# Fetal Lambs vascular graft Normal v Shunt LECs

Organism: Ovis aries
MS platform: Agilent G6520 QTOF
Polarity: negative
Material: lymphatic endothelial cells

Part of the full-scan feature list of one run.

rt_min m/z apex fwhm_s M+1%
0.13 220.926 9.4e2 8 -
0.15 323.011 1.2e3 25 -
0.15 422.858 9.4e2 5 -
0.16 186.966 8.9e2 8 -
0.18 365.015 9.4e2 13 -
0.18 350.848 8.8e2 44 -
0.21 968.996 1.2e3 8 -
0.23 293.190 9.4e2 10 -
0.25 422.850 9.8e2 14 -
0.30 363.006 8.9e2 20 -
0.31 194.879 1.9e3 9 -
0.31 189.002 1.1e3 13 -
0.31 297.242 9.8e2 26 -
0.31 269.244 9.2e2 37 -
0.33 285.101 1.0e3 16 -
0.35 262.932 9.8e2 9 -
0.38 177.040 1.1e3 20 -
0.38 420.871 9.1e2 11 -
0.40 445.184 1.3e3 6 -
0.40 323.005 1.1e3 15 -
0.40 249.150 1.1e3 6 -
0.40 396.221 9.2e2 21 -
0.43 434.877 1.2e3 37 -
0.43 470.891 1.1e3 12 -
0.45 867.003 1.2e3 75 -
0.45 295.226 1.1e3 23 -
0.45 165.005 1.0e3 10 -
0.45 230.984 9.3e2 29 -
0.48 544.971 9.4e2 10 -
0.50 396.217 1.1e3 63 -
0.50 186.966 9.1e2 14 -
0.51 295.231 1.1e3 9 -
0.51 247.055 9.8e2 10 -
0.55 445.186 1.1e3 8 40
0.55 301.996 8.8e2 11 -
0.56 164.999 1.3e3 30 -
0.56 286.974 1.1e3 24 -
0.56 365.018 9.1e2 16 -
0.61 171.102 1.2e3 19 -
0.61 189.006 1.1e3 16 -
